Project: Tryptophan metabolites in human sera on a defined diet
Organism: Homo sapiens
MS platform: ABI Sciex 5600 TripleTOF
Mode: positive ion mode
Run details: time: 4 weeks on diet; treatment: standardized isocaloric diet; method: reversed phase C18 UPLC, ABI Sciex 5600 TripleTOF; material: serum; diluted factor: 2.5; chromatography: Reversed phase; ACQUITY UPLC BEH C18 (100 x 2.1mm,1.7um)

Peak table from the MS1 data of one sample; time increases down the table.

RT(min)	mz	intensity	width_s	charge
19.01	275.193	5.2e1	18	-
19.01	443.392	4.8e1	39	-
19.01	220.203	4.8e1	64	-
19.01	185.134	3.1e1	25	-
19.01	121.111	3.1e1	25	-
19.05	228.219	5.7e2	14	1
19.05	226.203	5.6e2	16	1
19.05	408.355	5.4e2	16	1
19.05	411.820	5.0e2	9	2
19.05	296.327	4.8e2	14	-
19.05	319.231	3.9e2	18	1
19.05	413.829	3.6e2	18	-
19.05	424.825	3.4e2	11	-
19.05	425.328	3.1e2	14	-
19.05	391.817	3.0e2	16	-
19.05	362.311	2.8e2	11	-
19.05	385.327	2.5e2	18	-
19.05	411.312	2.4e2	14	-
19.05	445.416	2.3e2	16	-
19.05	423.819	2.2e2	25	-
19.05	211.189	2.2e2	11	-
19.05	351.324	2.1e2	25	2
19.05	308.328	2.1e2	14	-
19.05	209.174	1.9e2	7	-
19.05	379.286	1.9e2	11	-
19.05	403.826	1.8e2	18	-
19.05	314.283	1.5e2	11	-
19.05	244.216	1.5e2	9	-
19.05	213.131	1.4e2	11	-
19.05	123.110	1.3e2	14	-
19.05	404.321	1.3e2	23	-
19.05	198.204	1.2e2	7	-
19.05	219.196	1.2e2	30	-
19.05	430.426	1.1e2	23	-
19.05	188.073	1.1e2	30	-
19.05	408.800	1.1e2	11	-
19.05	241.277	1.0e2	21	-
19.05	167.050	9.0e1	16	-
19.05	266.201	8.8e1	11	-
19.05	97.108	8.5e1	11	-
19.05	380.286	8.4e1	16	-
19.05	171.117	7.0e1	23	-
19.05	336.164	6.9e1	16	-
19.05	163.164	5.5e1	23	-
19.05	107.094	4.4e1	21	-
19.09	191.162	7.5e1	14	-
19.09	432.444	6.4e1	30	-
19.09	125.103	6.0e1	55	-
19.09	193.142	3.5e1	16	-
19.09	119.096	3.2e1	14	-
19.17	412.826	5.8e2	25	-
19.17	399.812	4.0e2	21	-
19.17	370.801	3.9e2	25	-
19.17	390.817	3.0e2	23	-
19.17	409.802	2.9e2	23	2
19.17	385.374	2.3e2	16	-
19.17	426.369	1.3e2	28	-
19.17	407.793	1.1e2	21	-
19.17	425.834	9.6e1	16	-
19.17	173.149	8.3e1	9	-
19.17	385.799	7.3e1	23	-
19.17	295.182	6.9e1	21	-
19.17	338.205	6.4e1	11	-
19.17	334.204	6.2e1	16	-
19.21	305.190	2.7e2	18	-
19.21	283.314	2.0e2	9	-
19.21	339.202	1.7e2	16	-
19.21	193.179	1.7e2	25	-
19.21	126.971	9.4e1	44	-
19.21	143.972	9.0e1	25	-
19.21	279.123	8.7e1	23	-
19.21	223.192	8.2e1	25	-
19.21	315.211	7.7e1	18	-
19.21	111.126	4.6e1	18	-
19.21	234.118	3.4e1	12	-
19.21	163.091	3.3e1	25	-
19.24	52.009	2.9e1	14	-
19.32	97.961	4.5e1	30	-
19.40	55.011	1.5e2	16	-
19.44	132.015	2.5e2	18	-
19.44	313.174	2.5e2	11	-
19.44	173.095	2.2e2	9	-
19.44	275.188	1.3e2	18	-
19.44	182.980	1.3e2	23	-
19.44	261.157	1.2e2	14	-
19.44	95.959	9.5e1	18	-
19.44	185.134	7.8e1	11	-
19.44	144.010	6.9e1	46	-
19.44	125.974	6.9e1	7	-
19.44	170.111	6.6e1	30	-
19.44	84.952	5.6e1	14	-
19.44	101.972	5.1e1	21	-
19.44	145.969	3.9e1	14	-
19.44	88.987	3.4e1	21	-
19.44	158.168	2.7e1	21	-
19.47	217.127	1.9e2	23	-
19.47	219.197	9.7e1	9	-
19.47	180.008	7.9e1	18	-
19.47	108.970	7.8e1	14	-
19.47	145.048	7.4e1	21	-
19.47	107.000	6.7e1	28	-
19.47	187.078	6.3e1	16	-
19.47	115.951	4.8e1	9	-
19.47	181.101	4.0e1	23	-
19.47	135.093	3.4e1	30	-
19.47	126.066	3.3e1	14	-
19.47	114.076	1.9e1	21	-
19.51	60.989	1.3e2	11	-
19.51	81.943	1.1e2	25	-
19.51	107.094	8.3e1	11	-
19.51	188.074	7.4e1	9	-
19.51	135.056	6.2e1	9	-
19.55	126.977	1.9e2	11	-
19.55	194.136	6.8e1	18	-
19.55	186.003	3.9e1	25	-
19.55	140.973	3.5e1	18	-
19.55	183.094	2.2e1	14	-
19.55	172.116	1.7e1	16	-
19.59	165.108	7.9e1	14	-
19.59	253.206	7.8e1	16	-
19.63	167.934	7.3e1	18	-
19.63	195.141	2.5e1	18	-
19.63	149.920	1.6e1	21	-
19.74	102.021	5.4e2	16	-
19.74	149.036	4.1e2	11	-
19.74	101.948	3.4e2	14	-
19.74	172.994	2.6e2	14	-
19.74	239.114	2.6e2	16	-
19.74	131.961	2.5e2	14	-
19.74	110.018	2.4e2	14	-
19.74	132.078	2.3e2	16	-
19.74	162.014	2.1e2	9	-
19.74	171.115	1.7e2	21	-
19.74	96.669	1.6e2	14	-
19.74	184.904	1.4e2	23	-
19.74	134.997	1.2e2	9	-
19.90	193.936	2.8e2	11	-
19.90	279.124	2.6e2	7	-
19.90	139.975	2.5e2	11	-
19.90	163.955	2.5e2	11	-
19.90	87.049	2.0e2	14	-
19.90	116.934	1.8e2	11	-
19.90	133.942	1.7e2	34	-
19.90	219.921	1.2e2	11	-
19.90	234.886	9.9e1	14	-
